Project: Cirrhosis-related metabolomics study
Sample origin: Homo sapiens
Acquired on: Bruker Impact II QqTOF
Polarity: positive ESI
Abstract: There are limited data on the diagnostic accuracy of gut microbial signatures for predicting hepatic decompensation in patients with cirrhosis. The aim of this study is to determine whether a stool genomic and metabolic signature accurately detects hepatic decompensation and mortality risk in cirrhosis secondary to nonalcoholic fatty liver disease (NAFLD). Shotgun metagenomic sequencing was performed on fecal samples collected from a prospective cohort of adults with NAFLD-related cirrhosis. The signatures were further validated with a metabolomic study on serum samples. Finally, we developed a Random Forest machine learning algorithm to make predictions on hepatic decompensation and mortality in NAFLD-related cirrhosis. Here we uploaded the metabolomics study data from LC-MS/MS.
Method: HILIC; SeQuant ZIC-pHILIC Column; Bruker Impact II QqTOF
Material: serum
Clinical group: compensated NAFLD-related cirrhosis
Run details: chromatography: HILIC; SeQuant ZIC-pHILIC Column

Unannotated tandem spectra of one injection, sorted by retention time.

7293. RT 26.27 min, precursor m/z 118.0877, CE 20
118.086 999

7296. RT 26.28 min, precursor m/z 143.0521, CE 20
83.022 999

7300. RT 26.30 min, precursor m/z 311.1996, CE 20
311.202 999

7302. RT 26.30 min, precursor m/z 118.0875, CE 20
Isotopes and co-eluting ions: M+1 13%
118.086 999

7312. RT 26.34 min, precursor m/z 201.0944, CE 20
101.009 993
119.019 999
137.030 321

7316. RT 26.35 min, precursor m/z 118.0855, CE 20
118.087 999

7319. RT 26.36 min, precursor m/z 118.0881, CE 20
118.087 999

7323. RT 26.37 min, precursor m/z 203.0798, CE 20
101.008 915
119.019 999
137.030 466

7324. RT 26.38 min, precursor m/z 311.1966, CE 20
311.203 999

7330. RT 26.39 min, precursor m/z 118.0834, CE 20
118.087 999

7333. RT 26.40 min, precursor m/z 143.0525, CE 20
83.021 999

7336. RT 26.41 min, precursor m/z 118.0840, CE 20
118.087 999

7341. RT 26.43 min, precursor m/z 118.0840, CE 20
118.087 999

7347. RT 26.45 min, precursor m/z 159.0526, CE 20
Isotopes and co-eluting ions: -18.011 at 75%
98.975 999

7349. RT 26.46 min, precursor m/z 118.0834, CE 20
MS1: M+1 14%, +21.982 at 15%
118.087 999

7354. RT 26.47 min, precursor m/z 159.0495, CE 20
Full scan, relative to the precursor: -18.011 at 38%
98.976 999

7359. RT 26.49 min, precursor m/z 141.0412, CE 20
83.022 999

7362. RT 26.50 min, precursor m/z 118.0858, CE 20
118.087 999

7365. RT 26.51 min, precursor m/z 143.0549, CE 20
83.022 999

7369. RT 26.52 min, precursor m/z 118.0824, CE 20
118.085 999

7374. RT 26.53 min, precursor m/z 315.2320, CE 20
315.232 999

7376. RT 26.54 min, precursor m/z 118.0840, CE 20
118.086 999

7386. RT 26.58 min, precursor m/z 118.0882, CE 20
118.087 999

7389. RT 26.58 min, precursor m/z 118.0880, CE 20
118.086 999

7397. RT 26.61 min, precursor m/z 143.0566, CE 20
83.021 999

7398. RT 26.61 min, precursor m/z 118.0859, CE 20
118.086 999

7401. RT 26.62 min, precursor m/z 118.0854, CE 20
118.087 999

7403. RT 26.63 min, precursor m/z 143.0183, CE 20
83.022 999

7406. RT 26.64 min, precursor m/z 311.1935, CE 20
311.198 999

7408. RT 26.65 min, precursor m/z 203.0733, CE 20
101.008 938
119.019 999

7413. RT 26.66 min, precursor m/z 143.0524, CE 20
83.021 999

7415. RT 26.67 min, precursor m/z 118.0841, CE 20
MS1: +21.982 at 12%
118.087 999

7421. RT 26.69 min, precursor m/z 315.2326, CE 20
315.236 999

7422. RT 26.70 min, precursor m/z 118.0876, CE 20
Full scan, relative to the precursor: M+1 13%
118.088 999

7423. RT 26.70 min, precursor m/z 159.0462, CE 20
98.975 999

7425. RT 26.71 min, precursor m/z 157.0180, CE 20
98.976 999

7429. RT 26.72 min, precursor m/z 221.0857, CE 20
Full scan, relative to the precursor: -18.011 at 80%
98.976 999

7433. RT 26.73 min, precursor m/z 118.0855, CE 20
118.086 999

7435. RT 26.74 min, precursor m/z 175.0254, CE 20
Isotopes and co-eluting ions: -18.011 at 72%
118.085 999

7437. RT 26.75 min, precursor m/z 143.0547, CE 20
83.021 999

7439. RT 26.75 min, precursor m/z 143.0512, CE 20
83.022 999

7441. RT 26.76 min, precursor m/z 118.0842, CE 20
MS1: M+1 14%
118.086 999

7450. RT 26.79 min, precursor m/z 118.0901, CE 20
118.086 999

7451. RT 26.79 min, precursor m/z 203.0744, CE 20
101.008 999
119.019 986

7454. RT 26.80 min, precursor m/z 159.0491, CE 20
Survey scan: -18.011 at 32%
98.976 999

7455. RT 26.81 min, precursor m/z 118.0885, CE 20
118.088 999

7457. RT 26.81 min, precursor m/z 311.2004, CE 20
311.202 999

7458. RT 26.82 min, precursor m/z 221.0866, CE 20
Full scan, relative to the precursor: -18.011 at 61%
98.975 999

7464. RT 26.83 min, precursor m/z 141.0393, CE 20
83.021 999

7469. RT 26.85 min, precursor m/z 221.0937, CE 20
98.976 999

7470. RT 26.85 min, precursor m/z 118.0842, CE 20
118.086 999

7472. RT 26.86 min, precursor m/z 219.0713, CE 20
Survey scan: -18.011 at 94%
98.976 999

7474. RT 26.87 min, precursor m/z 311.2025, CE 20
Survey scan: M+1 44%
311.200 999

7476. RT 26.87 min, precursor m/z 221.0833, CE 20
98.975 999

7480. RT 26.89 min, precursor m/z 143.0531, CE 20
83.023 999

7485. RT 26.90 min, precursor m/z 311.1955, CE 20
311.201 999

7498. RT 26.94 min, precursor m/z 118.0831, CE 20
118.086 999

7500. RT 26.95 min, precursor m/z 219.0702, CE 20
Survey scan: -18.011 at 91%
98.975 999

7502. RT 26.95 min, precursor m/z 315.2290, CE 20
315.233 999

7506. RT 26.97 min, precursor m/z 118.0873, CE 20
118.086 999

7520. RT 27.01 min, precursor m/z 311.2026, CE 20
311.201 999

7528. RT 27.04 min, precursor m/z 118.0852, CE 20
118.086 999

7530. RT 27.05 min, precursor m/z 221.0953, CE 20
98.975 999

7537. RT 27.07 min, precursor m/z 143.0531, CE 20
83.022 999

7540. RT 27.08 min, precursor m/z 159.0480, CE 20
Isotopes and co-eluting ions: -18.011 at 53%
98.975 999

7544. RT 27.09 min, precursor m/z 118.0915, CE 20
118.087 999

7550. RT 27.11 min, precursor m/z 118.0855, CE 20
118.086 999

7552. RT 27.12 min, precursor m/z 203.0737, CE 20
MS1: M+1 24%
101.008 801
119.019 999
137.031 467

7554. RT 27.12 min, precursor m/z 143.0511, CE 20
83.022 999

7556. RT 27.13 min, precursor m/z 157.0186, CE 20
98.975 999

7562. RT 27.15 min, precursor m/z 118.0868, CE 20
118.086 999

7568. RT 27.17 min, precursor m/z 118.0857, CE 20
118.086 999

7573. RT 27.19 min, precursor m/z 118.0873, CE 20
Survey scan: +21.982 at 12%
118.086 999

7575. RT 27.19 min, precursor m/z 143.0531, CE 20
83.022 999

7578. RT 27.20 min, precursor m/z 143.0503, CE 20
83.021 999

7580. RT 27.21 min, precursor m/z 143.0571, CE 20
83.022 999

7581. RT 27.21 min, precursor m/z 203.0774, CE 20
101.008 985
119.019 999
137.030 448

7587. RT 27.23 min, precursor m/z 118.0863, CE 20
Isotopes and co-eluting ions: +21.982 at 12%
118.086 999

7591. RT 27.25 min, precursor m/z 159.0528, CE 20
98.975 999

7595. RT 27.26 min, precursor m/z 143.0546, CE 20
83.022 999

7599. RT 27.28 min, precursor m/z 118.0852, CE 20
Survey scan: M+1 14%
118.087 999

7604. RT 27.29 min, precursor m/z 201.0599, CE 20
101.008 793
119.019 999

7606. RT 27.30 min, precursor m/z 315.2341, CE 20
315.232 999

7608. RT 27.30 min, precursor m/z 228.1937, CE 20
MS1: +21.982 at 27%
95.086 999

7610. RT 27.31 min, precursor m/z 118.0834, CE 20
118.086 999

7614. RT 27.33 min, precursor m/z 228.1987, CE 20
67.055 447
81.070 757
83.086 447
95.087 999

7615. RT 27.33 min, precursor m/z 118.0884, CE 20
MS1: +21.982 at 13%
118.086 999

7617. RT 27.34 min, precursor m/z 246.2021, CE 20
246.206 999

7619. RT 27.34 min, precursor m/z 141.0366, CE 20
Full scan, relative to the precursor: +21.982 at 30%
83.022 999

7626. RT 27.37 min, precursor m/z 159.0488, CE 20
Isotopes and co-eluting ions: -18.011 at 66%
98.975 999

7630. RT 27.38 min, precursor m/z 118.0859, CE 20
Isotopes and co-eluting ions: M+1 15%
118.086 999
